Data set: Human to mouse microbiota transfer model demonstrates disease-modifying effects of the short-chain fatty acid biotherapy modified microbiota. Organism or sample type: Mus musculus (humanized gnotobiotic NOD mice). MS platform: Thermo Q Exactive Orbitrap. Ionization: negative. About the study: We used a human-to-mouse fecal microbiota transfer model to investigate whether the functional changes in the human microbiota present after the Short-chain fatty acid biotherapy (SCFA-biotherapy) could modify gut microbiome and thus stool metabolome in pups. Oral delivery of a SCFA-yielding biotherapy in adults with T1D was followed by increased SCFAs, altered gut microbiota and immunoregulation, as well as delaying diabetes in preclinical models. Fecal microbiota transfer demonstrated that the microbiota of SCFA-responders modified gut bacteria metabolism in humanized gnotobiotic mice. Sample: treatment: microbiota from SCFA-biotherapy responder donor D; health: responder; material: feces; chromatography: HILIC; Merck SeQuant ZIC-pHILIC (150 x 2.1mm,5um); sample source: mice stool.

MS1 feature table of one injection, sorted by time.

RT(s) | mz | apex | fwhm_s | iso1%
535 | 155.0349 | 6.7e5 | 35 | -
535 | 260.0232 | 5.5e5 | 24 | -
535 | 161.0218 | 3.1e5 | 5 | -
535 | 394.1143 | 2.7e5 | 12 | -
535 | 236.0788 | 2.5e5 | 15 | -
535 | 303.1447 | 2.4e5 | 13 | -
536 | 281.0661 | 7.7e5 | 19 | -
536 | 161.0313 | 3.1e5 | 10 | -
536 | 206.0750 | 2.6e5 | 10 | -
536 | 250.0386 | 2.2e5 | 16 | -
536 | 283.0462 | 2.2e5 | 7 | -
536 | 338.0887 | 2.1e5 | 25 | -
537 | 428.0849 | 2.2e6 | 19 | -
537 | 147.0662 | 2.0e6 | 35 | -
537 | 243.0878 | 9.5e5 | 35 | -
537 | 109.0293 | 5.7e5 | 21 | -
537 | 264.0182 | 4.3e5 | 15 | -
537 | 346.1141 | 3.9e5 | 18 | -
537 | 421.1320 | 2.9e5 | 67 | -
537 | 235.1191 | 2.5e5 | 39 | -
538 | 145.0658 | 7.2e5 | 15 | -
538 | 435.1761 | 2.4e5 | 22 | -
538 | 156.0487 | 2.3e5 | 15 | -
538 | 167.0372 | 2.2e5 | 4 | -
539 | 183.0661 | 2.3e6 | 18 | 11
539 | 289.0930 | 1.8e6 | 29 | -
539 | 413.5815 | 8.3e5 | 18 | 48
539 | 261.0618 | 8.1e5 | 39 | -
539 | 298.1061 | 6.6e5 | 17 | -
539 | 336.1084 | 2.6e5 | 29 | -
539 | 357.1674 | 2.1e5 | 9 | -
539 | 382.1617 | 2.0e6 | 27 | 18
539 | 232.0284 | 6.2e5 | 72 | -
539 | 322.0926 | 6.1e5 | 22 | -
539 | 321.1088 | 2.4e5 | 18 | -
540 | 229.0981 | 7.2e5 | 21 | -
540 | 517.3163 | 2.9e5 | 30 | -
540 | 353.1347 | 2.8e5 | 26 | -
540 | 381.1660 | 2.3e5 | 37 | -
540 | 144.0301 | 2.1e5 | 8 | -
541 | 141.0556 | 5.4e5 | 56 | -
541 | 314.1236 | 5.3e5 | 37 | -
541 | 258.0615 | 3.4e5 | 24 | -
541 | 258.1549 | 2.9e5 | 20 | -
541 | 177.0768 | 2.8e5 | 33 | -
541 | 143.0713 | 2.8e5 | 105 | -
542 | 267.1102 | 7.3e5 | 15 | -
542 | 437.1553 | 4.4e5 | 33 | -
542 | 117.0192 | 2.7e5 | 52 | -
542 | 197.0819 | 2.7e5 | 35 | -
542 | 153.0668 | 2.7e5 | 47 | -
542 | 306.1823 | 2.5e5 | 16 | -
542 | 279.1351 | 2.3e5 | 22 | -
542 | 122.0611 | 2.2e5 | 39 | -
542 | 121.0406 | 2.1e5 | 11 | -
543 | 184.0437 | 1.0e6 | 18 | -
543 | 325.1399 | 4.1e5 | 41 | -
543 | 391.1178 | 3.0e5 | 30 | -
543 | 150.0421 | 2.8e5 | 12 | -
543 | 563.1398 | 2.7e5 | 19 | -
543 | 302.1244 | 2.1e5 | 13 | -
543 | 237.0878 | 2.1e5 | 21 | -
544 | 129.0193 | 7.2e5 | 18 | -
544 | 349.2019 | 2.9e5 | 84 | -
544 | 216.0599 | 2.8e5 | 36 | -
544 | 659.3326 | 2.2e5 | 11 | -
544 | 265.0385 | 2.2e5 | 16 | -
545 | 330.6158 | 2.3e6 | 21 | 35
545 | 140.0352 | 2.3e5 | 19 | -
545 | 122.0246 | 2.1e5 | 26 | -
546 | 262.0829 | 1.5e6 | 18 | -
546 | 219.7404 | 1.0e6 | 17 | 41
546 | 209.0819 | 5.6e5 | 12 | -
546 | 281.1391 | 2.3e5 | 29 | -
546 | 276.0871 | 2.2e5 | 19 | -
546 | 394.1141 | 2.2e5 | 5 | -
546 | 211.0472 | 2.2e5 | 7 | -
546 | 327.1201 | 2.1e5 | 12 | -
547 | 187.1087 | 1.4e6 | 23 | -
547 | 357.0988 | 2.6e5 | 19 | -
547 | 348.1540 | 2.6e5 | 25 | -
547 | 276.0992 | 2.4e5 | 14 | -
548 | 166.0533 | 8.4e5 | 6 | -
548 | 232.1189 | 6.4e5 | 23 | -
548 | 294.1461 | 5.4e5 | 15 | -
548 | 247.0283 | 4.4e5 | 16 | -
548 | 331.6149 | 3.4e5 | 19 | -
548 | 174.0973 | 2.0e5 | 29 | -
549 | 156.0302 | 8.5e5 | 17 | -
549 | 169.0617 | 4.2e5 | 38 | -
549 | 130.0509 | 3.3e5 | 68 | -
549 | 809.3937 | 2.7e5 | 15 | -
549 | 415.1729 | 2.3e5 | 12 | -
549 | 335.1244 | 2.3e5 | 15 | -
549 | 179.0575 | 2.2e5 | 15 | -
549 | 207.0872 | 1.2e6 | 38 | -
549 | 148.0767 | 6.0e5 | 15 | -
549 | 256.1302 | 4.6e5 | 15 | -
549 | 285.0407 | 4.4e5 | 25 | -
549 | 280.0941 | 2.7e5 | 21 | -
549 | 352.1877 | 2.1e5 | 22 | -
550 | 234.0626 | 1.2e6 | 18 | -
550 | 221.0126 | 1.0e6 | 13 | -
550 | 169.0506 | 1.0e6 | 45 | -
550 | 211.0281 | 6.8e5 | 15 | -
550 | 270.0714 | 4.7e5 | 19 | -
550 | 120.0454 | 3.4e5 | 13 | -
550 | 237.0423 | 2.6e5 | 36 | -
550 | 178.0873 | 2.4e5 | 15 | -
550 | 197.1182 | 2.4e5 | 76 | -
551 | 303.0725 | 7.9e5 | 55 | -
551 | 263.0345 | 4.3e5 | 14 | -
551 | 178.0178 | 3.3e5 | 15 | -
551 | 267.0983 | 3.2e5 | 29 | -
551 | 153.0560 | 2.5e5 | 49 | -
551 | 269.4619 | 2.3e5 | 8 | -
552 | 191.0559 | 1.1e6 | 34 | -
552 | 268.0592 | 8.2e5 | 15 | 41
552 | 377.1564 | 7.7e5 | 45 | 23
552 | 172.0458 | 2.8e5 | 16 | -
552 | 357.1670 | 2.5e5 | 16 | -
552 | 97.0293 | 2.4e5 | 25 | -
553 | 347.1245 | 5.8e5 | 31 | -
553 | 174.0559 | 2.8e5 | 15 | -
553 | 162.0771 | 2.8e5 | 21 | -
553 | 352.1038 | 2.8e5 | 41 | -
553 | 336.1564 | 2.6e5 | 14 | -
553 | 405.1978 | 2.0e5 | 8 | -
554 | 191.0019 | 4.9e5 | 14 | -
554 | 205.0353 | 4.1e5 | 40 | -
554 | 167.0020 | 3.5e5 | 14 | -
554 | 248.0566 | 3.3e5 | 21 | -
554 | 253.0357 | 3.1e5 | 18 | -
554 | 349.1398 | 2.7e5 | 30 | -
554 | 353.0877 | 2.6e5 | 21 | -
554 | 296.6171 | 2.5e5 | 8 | -
554 | 348.1291 | 2.3e5 | 15 | -
554 | 366.1191 | 2.0e5 | 7 | -
555 | 175.0247 | 1.2e6 | 15 | -
555 | 537.1245 | 1.0e6 | 16 | 28
555 | 251.0233 | 4.8e5 | 17 | -
555 | 404.6960 | 2.2e5 | 19 | -
556 | 404.1956 | 9.2e5 | 20 | -
556 | 305.1607 | 4.3e5 | 113 | -
556 | 390.0497 | 2.8e5 | 14 | -
556 | 284.1259 | 2.0e5 | 18 | -
557 | 455.1403 | 1.5e6 | 19 | 23
557 | 236.1039 | 5.8e5 | 20 | -
557 | 261.0872 | 3.0e5 | 22 | -
558 | 184.0614 | 2.1e6 | 19 | 11
558 | 138.0560 | 9.2e5 | 20 | -
558 | 210.0407 | 5.3e5 | 15 | -
558 | 204.0336 | 3.7e5 | 34 | -
558 | 407.1129 | 3.3e5 | 34 | -
558 | 384.1298 | 2.9e5 | 11 | -
558 | 297.1092 | 2.0e5 | 4 | -
559 | 431.1190 | 1.4e6 | 26 | -
559 | 238.0832 | 1.3e6 | 18 | -
559 | 222.9740 | 8.2e5 | 13 | -
559 | 144.0665 | 7.8e5 | 32 | -
559 | 345.0978 | 5.0e5 | 24 | -
559 | 122.0660 | 3.0e5 | 66 | -
559 | 336.1089 | 2.3e5 | 8 | -
559 | 283.0468 | 2.3e5 | 16 | -
559 | 216.0776 | 2.3e5 | 13 | -
559 | 330.0829 | 2.1e5 | 14 | -
560 | 190.0179 | 2.0e6 | 16 | -
560 | 114.0559 | 1.0e6 | 26 | -
560 | 185.1057 | 5.4e5 | 21 | -
560 | 369.0493 | 3.5e5 | 15 | -
560 | 370.1141 | 3.0e5 | 59 | -
560 | 313.0921 | 2.6e5 | 98 | -
560 | 123.0325 | 2.6e5 | 43 | -
560 | 318.1457 | 2.4e5 | 13 | -
560 | 252.0991 | 2.3e5 | 13 | -
560 | 395.0979 | 2.1e5 | 18 | -
560 | 273.0977 | 2.0e5 | 8 | -
560 | 335.0606 | 6.2e5 | 13 | -
560 | 599.1508 | 3.3e5 | 50 | -
560 | 267.1353 | 3.2e5 | 35 | -
560 | 563.3112 | 3.1e5 | 13 | -
560 | 235.0706 | 2.8e5 | 33 | -
560 | 345.1308 | 2.7e5 | 26 | -
561 | 134.0471 | 1.3e6 | 16 | -
561 | 298.5711 | 8.5e5 | 60 | -
561 | 269.1376 | 2.3e5 | 15 | -
561 | 381.0770 | 2.1e5 | 26 | -
562 | 371.2184 | 9.6e5 | 72 | -
562 | 121.0582 | 8.7e5 | 18 | -
562 | 150.0559 | 5.8e5 | 44 | -
562 | 275.0717 | 5.8e5 | 16 | -
562 | 303.1440 | 2.6e5 | 18 | -
563 | 273.0615 | 1.4e6 | 24 | -
563 | 598.1488 | 1.2e6 | 58 | -
563 | 399.0815 | 9.1e5 | 23 | -
563 | 103.0400 | 3.9e5 | 36 | -
563 | 432.1226 | 3.6e5 | 21 | -
563 | 403.1237 | 3.0e5 | 36 | -
563 | 407.1562 | 2.7e5 | 12 | -
563 | 112.9715 | 2.7e5 | 8 | -
563 | 288.0547 | 2.3e5 | 8 | -
563 | 317.1352 | 2.3e5 | 25 | -
564 | 371.0765 | 8.0e5 | 11 | -
564 | 213.0517 | 7.9e5 | 18 | -
564 | 165.0667 | 5.3e5 | 30 | -
564 | 324.1393 | 4.9e5 | 19 | -
564 | 116.0716 | 4.6e5 | 33 | -
564 | 243.0986 | 3.4e5 | 19 | -
564 | 799.1703 | 3.3e5 | 24 | -
564 | 381.1309 | 3.0e5 | 49 | -
564 | 154.0145 | 2.6e5 | 17 | -
564 | 226.0829 | 2.4e5 | 22 | -
565 | 308.0862 | 8.4e5 | 15 | -
565 | 225.0406 | 5.7e5 | 17 | -
565 | 227.0230 | 3.0e5 | 17 | -
565 | 122.0660 | 2.8e5 | 24 | -
565 | 170.0935 | 2.6e5 | 10 | -
565 | 188.0001 | 2.4e5 | 10 | -
566 | 332.0777 | 1.4e6 | 17 | 22
566 | 123.0451 | 6.3e5 | 20 | -
566 | 101.0242 | 5.8e5 | 63 | -
566 | 167.0348 | 4.6e5 | 20 | -
566 | 249.0984 | 4.2e5 | 50 | -
566 | 301.1406 | 2.6e5 | 44 | -
566 | 465.1504 | 2.5e5 | 11 | -
566 | 353.1346 | 2.3e5 | 13 | -
566 | 234.0879 | 2.2e5 | 7 | -
567 | 323.1369 | 1.7e6 | 32 | -
567 | 316.0340 | 3.6e5 | 10 | -
567 | 201.0226 | 3.4e5 | 14 | -
567 | 277.0784 | 3.1e5 | 16 | -
567 | 389.1080 | 2.2e5 | 16 | -
568 | 126.0196 | 1.7e6 | 17 | -
568 | 204.0512 | 1.3e6 | 26 | -
568 | 163.0400 | 5.6e5 | 17 | -
568 | 201.0515 | 5.3e5 | 21 | -
568 | 399.5840 | 4.1e5 | 20 | 39
568 | 290.0684 | 2.9e5 | 38 | -
568 | 181.0340 | 2.8e5 | 4 | -
568 | 319.1411 | 2.7e5 | 17 | -
568 | 229.0175 | 2.4e5 | 25 | -
568 | 164.0353 | 2.4e5 | 31 | -
569 | 267.0474 | 8.8e5 | 18 | -
569 | 135.0450 | 6.4e5 | 19 | -
569 | 386.1089 | 5.4e5 | 13 | -
569 | 252.0541 | 4.0e5 | 23 | -
569 | 153.0378 | 3.5e5 | 16 | -
569 | 223.1087 | 3.3e5 | 27 | -
569 | 214.1196 | 2.4e5 | 16 | -
569 | 112.0516 | 2.0e5 | 15 | -
569 | 129.0556 | 2.0e5 | 15 | -
570 | 208.0284 | 1.6e6 | 15 | -
570 | 213.0881 | 7.8e5 | 22 | -
570 | 368.1204 | 3.0e5 | 15 | -
570 | 107.0501 | 3.0e5 | 15 | -
570 | 326.0874 | 2.8e5 | 20 | -
570 | 457.1827 | 2.8e5 | 16 | -
570 | 355.1509 | 2.3e5 | 26 | -
570 | 358.1138 | 3.9e5 | 20 | -
570 | 221.0462 | 3.4e5 | 24 | -
570 | 203.0327 | 2.9e5 | 13 | -
570 | 404.1735 | 2.9e5 | 21 | -
570 | 305.1160 | 2.6e5 | 6 | -
570 | 271.0941 | 2.1e5 | 34 | -
571 | 164.0578 | 1.3e6 | 14 | -
571 | 240.0280 | 6.6e5 | 17 | -
571 | 110.0246 | 3.5e5 | 25 | -
571 | 392.1462 | 3.0e5 | 25 | -
571 | 203.1037 | 2.4e5 | 28 | -
572 | 133.0506 | 2.1e6 | 30 | -
572 | 413.0801 | 2.1e6 | 19 | 14
572 | 176.0564 | 1.1e6 | 31 | -
572 | 279.1346 | 3.7e5 | 15 | -
572 | 178.0179 | 3.6e5 | 22 | -
572 | 181.0376 | 2.9e5 | 5 | -
572 | 274.1293 | 2.4e5 | 8 | -
572 | 263.1139 | 2.3e5 | 12 | -
572 | 144.1030 | 2.0e5 | 8 | -
573 | 183.0661 | 1.8e6 | 17 | -
573 | 246.0981 | 1.6e6 | 39 | -
573 | 403.1719 | 1.5e6 | 78 | -
573 | 387.1407 | 4.1e5 | 79 | -
573 | 222.0882 | 2.9e5 | 16 | -
573 | 351.1560 | 2.8e5 | 73 | -
573 | 264.0874 | 2.7e5 | 15 | -
573 | 677.4955 | 2.3e5 | 16 | -
573 | 270.1102 | 2.3e5 | 18 | -
573 | 372.2215 | 2.1e5 | 30 | -
573 | 428.5870 | 2.0e5 | 7 | -
574 | 187.0247 | 7.3e5 | 16 | -
574 | 207.0508 | 2.6e5 | 35 | -
574 | 539.1397 | 2.0e5 | 14 | -
575 | 302.0878 | 6.9e5 | 35 | -
575 | 314.1242 | 2.6e5 | 12 | -
576 | 307.1298 | 1.2e6 | 16 | -
576 | 827.1668 | 9.5e5 | 22 | 45
576 | 246.0613 | 5.6e5 | 19 | -
576 | 139.0512 | 5.4e5 | 37 | -
576 | 255.0508 | 3.0e5 | 46 | -
576 | 157.0141 | 3.0e5 | 22 | -
576 | 479.2867 | 2.7e5 | 18 | -
576 | 434.1661 | 2.5e5 | 11 | -
576 | 397.1666 | 2.4e5 | 28 | -
576 | 209.0555 | 2.3e5 | 9 | -
576 | 236.0233 | 2.2e5 | 20 | -
577 | 413.5814 | 8.2e5 | 23 | -
577 | 276.0506 | 5.9e5 | 23 | -
577 | 214.0357 | 3.9e5 | 29 | -
577 | 239.0674 | 2.5e5 | 16 | -
577 | 127.0512 | 2.5e5 | 15 | -
577 | 100.0039 | 2.2e5 | 11 | -
578 | 187.0723 | 2.3e6 | 14 | -
578 | 204.0876 | 1.9e6 | 26 | 11
578 | 164.0480 | 9.7e5 | 15 | 24
578 | 342.1670 | 7.5e5 | 57 | -
578 | 206.0128 | 7.4e5 | 19 | -
578 | 110.9579 | 6.8e5 | 13 | -
578 | 142.0873 | 4.6e5 | 18 | -
578 | 310.1770 | 4.2e5 | 14 | -
578 | 342.1197 | 3.9e5 | 60 | -
578 | 291.0723 | 2.9e5 | 45 | -
578 | 157.0506 | 2.2e5 | 22 | -
578 | 198.9917 | 2.0e5 | 11 | -
579 | 177.0403 | 1.2e6 | 18 | -
579 | 245.0668 | 1.2e6 | 70 | -
579 | 160.0614 | 1.1e6 | 41 | -
579 | 191.0019 | 1.1e6 | 14 | -
579 | 273.0883 | 6.1e5 | 11 | -
579 | 335.1247 | 2.2e5 | 16 | -
580 | 283.0642 | 1.4e6 | 58 | -
580 | 149.0818 | 4.4e5 | 17 | -
580 | 681.2230 | 3.8e5 | 23 | -
580 | 191.0198 | 3.6e5 | 15 | -
580 | 217.0546 | 3.4e5 | 17 | -
580 | 236.0676 | 2.8e5 | 29 | -
580 | 256.0941 | 2.6e5 | 42 | -
580 | 300.0724 | 2.5e5 | 22 | -
580 | 368.0990 | 2.0e5 | 15 | -
580 | 340.1069 | 1.2e6 | 20 | 34
580 | 234.0982 | 6.8e5 | 22 | -
580 | 226.4030 | 5.2e5 | 20 | 47
580 | 198.0879 | 4.8e5 | 33 | -
580 | 317.1027 | 4.3e5 | 21 | -
580 | 256.1188 | 3.4e5 | 13 | -
580 | 368.1463 | 2.9e5 | 16 | -
580 | 288.0550 | 2.3e5 | 19 | -
580 | 358.1981 | 2.2e5 | 11 | -
580 | 192.0667 | 2.1e5 | 15 | -
581 | 567.1349 | 1.9e6 | 35 | 32
581 | 180.9812 | 4.0e5 | 24 | -
581 | 449.1301 | 3.8e5 | 25 | -
581 | 268.0475 | 2.6e5 | 16 | -
581 | 311.0768 | 2.5e5 | 14 | -
581 | 339.6037 | 2.4e5 | 23 | -
581 | 157.1233 | 2.0e5 | 9 | -
581 | 209.0460 | 2.0e5 | 25 | -
582 | 245.0935 | 1.9e6 | 17 | -
582 | 236.0565 | 1.1e6 | 21 | -
582 | 262.0581 | 4.4e5 | 19 | -
582 | 231.1238 | 3.9e5 | 15 | -
582 | 184.0250 | 3.5e5 | 16 | -
582 | 353.0871 | 2.3e5 | 15 | -
583 | 176.9862 | 9.6e5 | 13 | -
583 | 220.0364 | 3.7e5 | 22 | -
583 | 412.1244 | 2.0e5 | 35 | -
584 | 254.1026 | 6.0e5 | 16 | -
584 | 291.1097 | 5.7e5 | 21 | -
584 | 375.1193 | 4.8e5 | 19 | -
584 | 189.0333 | 2.7e5 | 23 | -
584 | 370.1441 | 2.5e5 | 20 | -
584 | 140.0353 | 2.2e5 | 22 | -
585 | 258.0515 | 1.7e6 | 18 | 13
585 | 173.0648 | 7.6e5 | 41 | -
585 | 170.0458 | 4.3e5 | 43 | -
585 | 283.5658 | 4.2e5 | 30 | -
585 | 206.1033 | 2.8e5 | 24 | -
585 | 477.1294 | 2.1e5 | 8 | -
585 | 206.9764 | 2.0e5 | 6 | -
586 | 275.0773 | 6.3e5 | 71 | -
586 | 324.0230 | 5.1e5 | 17 | -
586 | 460.1212 | 5.0e5 | 10 | -
586 | 339.1559 | 2.1e5 | 7 | -
587 | 143.0349 | 1.0e6 | 37 | -
587 | 514.3250 | 5.3e5 | 151 | -
587 | 193.0175 | 5.1e5 | 23 | -
587 | 205.0353 | 2.5e5 | 20 | -
587 | 179.0019 | 2.3e5 | 12 | -
587 | 376.1235 | 2.3e5 | 21 | -
587 | 179.0460 | 2.1e5 | 25 | -
587 | 162.0772 | 2.1e5 | 13 | -
588 | 290.1243 | 4.7e5 | 67 | -
588 | 220.0639 | 3.8e5 | 42 | -
588 | 251.1033 | 3.0e5 | 28 | -
588 | 147.0572 | 2.9e5 | 17 | -
588 | 416.1308 | 2.4e5 | 6 | -
588 | 523.2508 | 2.2e5 | 17 | -
589 | 348.0927 | 3.1e5 | 15 | -
589 | 223.0828 | 2.2e5 | 24 | -
590 | 181.0176 | 5.8e5 | 15 | -
590 | 282.0290 | 4.0e5 | 18 | -
